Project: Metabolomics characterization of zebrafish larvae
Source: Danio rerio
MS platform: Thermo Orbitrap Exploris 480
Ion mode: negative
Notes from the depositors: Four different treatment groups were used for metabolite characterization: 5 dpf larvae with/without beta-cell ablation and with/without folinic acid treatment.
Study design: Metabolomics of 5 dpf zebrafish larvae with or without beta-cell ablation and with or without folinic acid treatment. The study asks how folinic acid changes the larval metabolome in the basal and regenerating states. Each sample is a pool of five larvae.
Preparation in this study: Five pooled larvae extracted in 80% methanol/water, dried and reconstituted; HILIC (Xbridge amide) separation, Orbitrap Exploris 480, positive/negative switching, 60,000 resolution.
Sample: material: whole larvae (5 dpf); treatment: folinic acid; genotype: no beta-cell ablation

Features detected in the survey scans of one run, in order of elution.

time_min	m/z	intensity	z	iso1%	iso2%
2.24	281.176	1.8e5	-	-	-
2.24	264.091	1.7e5	-	-	-
2.24	359.165	1.3e5	-	-	-
2.24	215.165	1.2e5	-	-	-
2.24	297.207	1.1e5	-	-	-
2.24	132.900	1.1e5	-	-	-
2.24	417.159	6.8e4	-	-	-
2.24	353.160	5.9e4	-	-	-
2.25	555.273	5.1e5	1	28	-
2.25	225.150	3.3e5	-	-	-
2.25	399.006	2.7e5	-	-	-
2.25	350.161	2.3e5	-	-	-
2.25	440.211	1.5e5	-	-	-
2.25	321.063	1.4e5	-	-	-
2.25	366.156	1.3e5	-	-	-
2.25	392.211	1.0e5	-	-	-
2.25	309.207	1.0e5	-	-	-
2.25	309.041	9.5e4	-	-	-
2.25	285.126	9.5e4	-	-	-
2.25	314.242	8.0e4	-	-	-
2.25	349.144	8.0e4	-	-	-
2.25	244.986	7.4e4	-	-	-
2.25	311.150	6.8e4	-	-	-
2.25	257.154	5.7e4	-	-	-
2.25	146.035	5.5e4	-	-	-
2.26	271.228	5.4e5	1	20	-
2.26	291.160	5.3e5	-	-	-
2.26	545.279	4.4e5	1	32	-
2.26	434.266	3.0e5	1	30	-
2.26	267.091	2.8e5	-	-	-
2.26	236.096	2.6e5	-	-	-
2.26	256.065	2.5e5	-	-	-
2.26	295.155	2.3e5	-	-	-
2.26	329.085	2.0e5	-	-	-
2.26	630.486	1.9e5	-	-	-
2.26	307.192	1.8e5	-	-	-
2.26	371.066	1.6e5	-	-	-
2.26	312.226	1.5e5	-	-	-
2.26	267.160	1.5e5	-	-	-
2.26	447.064	1.5e5	1	34	-
2.26	339.181	1.3e5	-	-	-
2.26	402.006	1.1e5	-	-	-
2.26	91.022	1.1e5	-	-	-
2.26	164.035	9.2e4	-	-	-
2.26	209.096	8.9e4	-	-	-
2.26	289.181	8.9e4	-	-	-
2.26	253.181	8.4e4	-	-	-
2.26	174.982	7.1e4	-	-	-
2.26	263.129	6.0e4	-	-	-
2.27	290.050	4.9e5	-	-	-
2.27	315.197	4.7e5	1	22	-
2.27	233.155	4.3e5	-	-	-
2.27	323.186	3.9e5	-	-	-
2.27	324.254	2.6e5	-	-	-
2.27	224.027	2.6e5	-	-	-
2.27	115.004	2.5e5	-	-	-
2.27	297.171	2.1e5	-	-	-
2.27	221.082	1.9e5	-	-	-
2.27	166.040	1.8e5	-	-	-
2.27	317.212	1.7e5	-	-	-
2.27	241.108	1.7e5	-	-	-
2.27	372.166	1.6e5	-	-	-
2.27	282.066	1.5e5	-	-	-
2.27	129.019	1.5e5	-	-	-
2.27	299.186	1.2e5	-	-	-
2.27	532.345	1.2e5	-	-	-
2.27	631.226	1.1e5	-	-	-
2.27	213.092	1.0e5	-	-	-
2.27	599.288	8.4e4	-	-	-
2.27	235.170	8.4e4	-	-	-
2.27	237.150	8.4e4	-	-	-
2.27	115.921	8.0e4	-	-	-
2.27	132.823	7.9e4	-	-	-
2.27	613.303	7.3e4	-	-	-
2.28	240.058	5.5e5	-	-	-
2.28	241.057	4.6e5	-	-	-
2.28	211.134	3.8e5	1	21	-
2.28	279.160	3.4e5	-	-	-
2.28	293.049	2.9e5	-	-	-
2.28	153.992	2.4e5	-	-	-
2.28	366.192	2.3e5	-	-	-
2.28	307.155	2.1e5	-	-	-
2.28	668.401	1.9e5	-	-	-
2.28	301.238	1.6e5	-	-	-
2.28	298.047	1.6e5	-	-	-
2.28	167.038	1.5e5	-	-	-
2.28	132.827	1.5e5	-	-	-
2.28	177.092	1.4e5	-	-	-
2.28	263.165	1.2e5	-	-	-
2.28	149.010	1.2e5	-	-	-
2.28	179.071	1.1e5	-	-	-
2.28	267.071	1.1e5	-	-	-
2.28	151.113	1.0e5	-	-	-
2.28	251.165	7.7e4	-	-	-
2.28	219.103	6.9e4	-	-	-
2.28	112.052	6.8e4	-	-	-
2.28	267.103	6.8e4	-	-	-
2.29	158.061	3.7e5	-	-	-
2.29	216.562	3.6e5	2	30	-
2.29	388.180	3.5e5	1	22	-
2.29	616.276	2.7e5	1	40	-
2.29	269.176	2.6e5	1	15	-
2.29	197.097	2.2e5	-	-	-
2.29	225.025	1.6e5	-	-	-
2.29	793.502	1.4e5	-	-	-
2.29	528.070	1.1e5	-	-	-
2.29	621.401	1.0e5	-	-	-
2.29	324.181	9.9e4	-	-	-
2.29	754.604	9.7e4	-	-	-
2.29	179.108	8.4e4	-	-	-
2.29	210.150	8.4e4	-	-	-
2.29	248.043	8.0e4	-	-	-
2.29	152.035	7.1e4	-	-	-
2.29	167.108	6.5e4	-	-	-
2.29	163.912	5.9e4	-	-	-
2.29	131.035	5.9e4	-	-	-
2.29	602.088	5.4e4	-	-	-
2.31	292.123	4.7e5	1	12	-
2.31	211.098	4.1e5	1	11	-
2.31	234.081	3.1e5	-	-	-
2.31	193.087	2.5e5	-	-	-
2.31	162.914	2.4e5	-	-	-
2.31	153.129	1.4e5	-	-	-
2.31	347.997	1.3e5	-	-	-
2.31	257.212	1.1e5	-	-	-
2.31	159.919	1.0e5	-	-	-
2.31	199.018	8.8e4	-	-	-
2.31	299.044	8.7e4	-	-	-
2.31	333.207	7.7e4	-	-	-
2.31	201.150	7.7e4	-	-	-
2.31	415.233	6.6e4	-	-	-
2.31	244.897	6.1e4	-	-	-
2.31	315.127	6.0e4	-	-	-
2.31	337.238	5.9e4	-	-	-
2.32	110.976	1.9e5	-	-	-
2.32	138.020	1.9e5	-	-	-
2.32	220.088	1.6e5	-	-	-
2.32	124.984	1.2e5	-	-	-
2.32	206.155	1.0e5	-	-	-
2.32	173.495	9.6e4	-	-	-
2.32	215.677	8.7e4	-	-	-
2.32	374.182	7.4e4	-	-	-
2.32	315.058	5.8e4	-	-	-
2.33	146.966	5.2e5	-	-	-
2.33	311.186	4.6e5	1	21	-
2.33	454.052	1.4e5	-	-	-
2.33	195.103	1.1e5	-	-	-
2.33	209.118	1.1e5	-	-	-
2.33	315.012	1.0e5	-	-	-
2.33	248.166	1.0e5	-	-	-
2.33	466.229	8.9e4	-	-	-
2.33	483.273	7.0e4	-	-	-
2.33	190.949	6.4e4	-	-	-
2.34	241.145	5.3e5	1	17	-
2.34	254.049	5.0e5	1	12	-
2.34	756.611	4.4e5	-	-	-
2.34	428.184	4.4e5	1	24	-
2.34	448.174	4.0e5	1	24	-
2.34	169.087	3.4e5	-	-	-
2.34	373.045	3.2e5	1	32	-
2.34	227.165	3.0e5	-	-	-
2.34	403.234	2.3e5	-	-	-
2.34	316.122	2.3e5	-	-	-
2.34	332.038	2.2e5	-	-	-
2.34	253.087	2.2e5	-	-	-
2.34	554.203	1.3e5	1	39	-
2.34	431.184	1.3e5	-	-	-
2.34	221.118	1.2e5	-	-	-
2.34	97.724	1.0e5	-	-	-
2.34	299.223	9.9e4	-	-	-
2.34	315.254	9.9e4	-	-	-
2.34	280.122	8.5e4	-	-	-
2.34	379.118	8.3e4	-	-	-
2.34	196.134	8.1e4	-	-	-
2.34	784.634	7.7e4	-	-	-
2.34	444.206	7.1e4	-	-	-
2.34	226.145	7.1e4	-	-	-
2.34	480.245	6.9e4	-	-	-
2.34	268.155	6.6e4	-	-	-
2.34	251.071	6.5e4	-	-	-
2.34	517.284	6.4e4	-	-	-
2.34	243.124	6.2e4	-	-	-
2.35	491.208	5.7e5	1	32	-
2.35	389.218	5.0e5	1	21	-
2.35	852.482	3.9e5	1	66	26
2.35	323.022	2.5e5	2	36	-
2.35	199.134	2.4e5	-	-	-
2.35	755.607	2.2e5	-	-	-
2.35	243.197	2.0e5	-	-	-
2.35	182.046	1.7e5	-	-	-
2.35	97.612	1.7e5	-	-	-
2.35	330.138	1.4e5	-	-	-
2.35	452.214	1.2e5	-	-	-
2.35	149.024	1.1e5	-	-	-
2.35	719.465	1.1e5	1	65	-
2.35	155.071	1.1e5	-	-	-
2.35	188.952	1.1e5	-	-	-
2.35	401.218	7.0e4	-	-	-
2.35	316.140	6.8e4	-	-	-
2.35	371.244	6.0e4	-	-	-
2.35	112.999	6.0e4	-	-	-
2.35	393.134	5.8e4	-	-	-
2.35	199.098	5.8e4	-	-	-
2.35	197.043	5.6e4	-	-	-
2.35	205.160	5.4e4	-	-	-
2.36	249.088	3.4e5	1	17	-
2.36	215.346	3.2e5	-	-	-
2.36	158.994	9.0e4	-	-	-
2.36	252.088	7.7e4	-	-	-
2.36	332.117	5.8e4	-	-	-
2.36	243.087	5.3e4	-	-	-
2.37	444.188	5.3e5	1	19	-
2.37	328.043	2.8e5	-	-	-
2.37	263.023	1.7e5	-	-	-
2.37	336.149	1.6e5	-	-	-
2.37	249.023	1.3e5	-	-	-
2.37	217.144	8.1e4	-	-	-
2.39	220.065	4.4e5	-	-	-
2.39	216.031	2.9e5	-	-	-
2.39	300.055	2.9e5	-	-	-
2.39	192.067	1.5e5	-	-	-
2.39	186.544	5.4e4	-	-	-
2.40	208.047	1.7e5	-	-	-
2.41	306.138	2.4e5	1	22	-
2.41	444.276	2.3e5	-	-	-
2.41	187.134	1.4e5	-	-	-
2.41	225.008	1.0e5	-	-	-
2.41	225.062	9.7e4	-	-	-
2.41	173.025	9.0e4	-	-	-
2.41	400.144	8.4e4	-	-	-
2.41	229.181	8.1e4	-	-	-
2.41	169.048	7.3e4	-	-	-
2.41	301.024	7.1e4	-	-	-
2.41	287.045	6.5e4	-	-	-
2.41	136.017	6.2e4	-	-	-
2.41	211.046	6.1e4	-	-	-
2.41	357.280	5.8e4	-	-	-
2.42	209.554	4.5e5	2	30	-
2.42	417.228	4.1e5	1	29	-
2.42	241.039	2.9e5	-	-	-
2.42	255.160	2.8e5	-	-	-
2.42	380.033	1.5e5	-	-	-
2.42	397.187	1.1e5	-	-	-
2.42	420.116	9.9e4	-	-	-
2.42	164.035	9.8e4	-	-	-
2.42	378.195	7.9e4	-	-	-
2.42	210.552	7.7e4	-	-	-
2.42	387.202	7.6e4	-	-	-
2.42	146.908	6.2e4	-	-	-
2.42	135.045	5.5e4	-	-	-
2.43	294.138	5.1e5	1	11	-
2.43	299.027	4.8e5	-	-	-
2.43	308.154	4.8e5	1	17	-
2.43	144.046	4.0e5	-	-	-
2.43	285.207	3.6e5	1	23	-
2.43	318.022	3.3e5	-	-	-
2.43	146.025	3.0e5	-	-	-
2.43	269.249	2.5e5	1	29	-
2.43	503.208	1.8e5	1	32	-
2.43	364.180	1.7e5	-	-	-
2.43	830.497	1.5e5	1	38	-
2.43	354.059	1.4e5	-	-	-
2.43	307.264	1.3e5	-	-	-
2.43	318.174	1.3e5	-	-	-
2.43	300.026	1.2e5	-	-	-
2.43	785.638	1.2e5	-	-	-
2.43	178.051	9.7e4	-	-	-
2.43	240.045	9.4e4	-	-	-
2.43	278.107	8.3e4	-	-	-
2.43	771.518	7.4e4	1	55	-
2.43	223.076	7.3e4	-	-	-
2.43	149.995	6.6e4	-	-	-
2.43	334.133	6.1e4	-	-	-
2.43	830.610	5.9e4	-	-	-
2.43	285.134	5.8e4	-	-	-
2.43	438.198	5.7e4	-	-	-
2.43	182.119	5.6e4	-	-	-
2.43	121.097	5.5e4	-	-	-
2.44	375.202	3.6e5	1	22	-
2.44	150.002	2.1e5	-	-	-
2.44	231.008	1.6e5	-	-	-
2.44	156.988	8.5e4	-	-	-
2.44	396.275	8.5e4	-	-	-
2.44	445.279	8.0e4	-	-	-
2.44	313.011	8.0e4	-	-	-
2.44	561.380	5.8e4	-	-	-
2.45	133.992	5.3e5	-	-	-
2.45	154.991	2.9e5	-	-	-
2.45	209.082	5.9e4	-	-	-
2.46	422.076	2.4e5	-	-	-
2.46	206.155	1.0e5	-	-	-
2.46	75.009	5.4e4	-	-	-
2.48	311.071	4.9e5	-	-	-
2.48	498.290	2.7e5	1	41	-
2.48	281.060	2.2e5	-	-	-
2.48	279.042	1.9e5	-	-	-
2.48	425.182	1.5e5	-	-	-
2.48	667.087	8.0e4	-	-	-
2.48	795.517	7.9e4	-	-	-
2.48	281.097	7.3e4	-	-	-
2.48	110.000	7.3e4	-	-	-
2.48	315.099	7.1e4	-	-	-
2.48	162.982	6.9e4	-	-	-
2.48	409.236	6.7e4	-	-	-
2.48	197.082	6.4e4	-	-	-
2.48	395.208	5.5e4	-	-	-
2.49	407.274	2.4e5	1	26	-
2.49	250.959	2.0e5	-	-	-
2.49	270.208	1.9e5	-	-	-
2.49	362.164	1.5e5	-	-	-
2.49	134.865	8.7e4	-	-	-
2.49	129.092	7.9e4	-	-	-
2.49	201.113	6.9e4	-	-	-
2.49	254.096	6.4e4	-	-	-
2.50	152.033	5.6e5	1	13	55
2.50	290.107	4.6e5	-	-	-
2.50	163.986	3.4e5	-	-	-
2.50	92.051	1.8e5	-	-	-
2.50	433.289	1.6e5	-	-	-
2.50	215.165	1.6e5	-	-	-
2.50	780.482	1.4e5	1	54	-
2.50	211.055	1.3e5	-	-	-
2.50	343.212	1.3e5	-	-	-
2.50	373.187	9.5e4	-	-	-
2.50	96.960	6.7e4	-	-	-
2.50	194.906	6.3e4	-	-	-
2.50	194.989	5.9e4	-	-	-
2.50	287.223	5.8e4	-	-	-
2.50	357.222	5.6e4	-	-	-
2.51	187.010	5.6e5	-	-	-
2.51	152.030	4.8e5	1	15	-
2.51	189.007	2.0e5	-	-	-
2.51	118.043	1.7e5	-	-	-
2.51	198.034	9.0e4	-	-	-
2.51	317.161	8.0e4	-	-	-
2.52	255.081	2.2e5	-	-	-
2.52	771.630	1.7e5	-	-	-
2.52	132.868	1.2e5	-	-	-
2.52	790.502	1.1e5	1	80	-
2.52	230.983	9.1e4	-	-	-
2.52	505.187	8.8e4	-	-	-
2.52	360.148	8.6e4	-	-	-
2.52	97.947	8.4e4	-	-	-
2.52	179.038	7.8e4	-	-	-
2.52	165.023	6.2e4	-	-	-
2.52	185.022	5.3e4	-	-	-
2.53	151.027	4.2e5	-	-	-
2.53	211.098	3.4e5	-	-	-
2.53	435.305	3.2e5	1	28	-
2.53	772.633	3.1e5	-	-	-
2.53	271.192	2.6e5	1	15	-
2.53	168.103	2.1e5	-	-	-
2.53	425.167	2.0e5	-	-	-
2.53	173.118	2.0e5	-	-	-
2.53	302.070	1.7e5	-	-	-
2.53	329.176	1.3e5	-	-	-
2.53	770.627	1.3e5	-	-	-
2.53	408.178	1.2e5	-	-	-
2.53	288.128	9.1e4	-	-	-
2.53	421.038	8.3e4	-	-	-
2.53	227.202	7.3e4	-	-	-
2.53	243.079	7.2e4	-	-	-
2.53	291.110	7.2e4	-	-	-
2.53	98.059	7.0e4	-	-	-
2.53	137.892	6.6e4	-	-	-
2.53	167.108	6.0e4	-	-	-
2.53	794.496	5.9e4	-	-	-
2.54	362.172	3.7e5	1	16	-
2.55	79.030	5.0e5	-	-	-
2.55	356.074	3.0e5	-	-	-
2.55	809.515	1.9e5	-	-	-
2.55	267.081	1.1e5	-	-	-
2.55	405.178	1.0e5	-	-	-
2.55	83.025	9.2e4	-	-	-
2.55	95.057	7.3e4	-	-	-
2.55	329.233	6.4e4	-	-	-
2.57	257.006	6.0e5	1	13	11
2.57	820.513	3.2e5	1	48	-
2.57	869.517	3.2e5	-	-	-
2.57	120.057	2.4e5	-	-	-
2.57	372.276	2.1e5	-	-	-
2.57	221.039	8.6e4	-	-	-
2.57	322.978	7.5e4	-	-	-
2.57	136.991	5.8e4	-	-	-
2.57	236.106	5.6e4	-	-	-
2.58	206.049	4.3e5	-	-	-
2.58	262.076	3.7e5	-	-	-
2.58	269.082	3.0e5	-	-	-
2.58	338.128	1.1e5	-	-	-
2.58	163.076	8.3e4	-	-	-
2.58	202.091	6.4e4	-	-	-
2.59	309.171	3.0e5	1	22	-
2.59	209.046	1.1e5	-	-	-
2.59	256.192	8.1e4	-	-	-
2.59	161.489	6.7e4	-	-	-
2.59	258.992	6.0e4	-	-	-
2.60	398.076	2.9e5	-	-	-
2.60	397.187	1.8e5	-	-	-
2.60	238.075	1.6e5	-	-	-
2.60	870.521	1.5e5	-	-	-
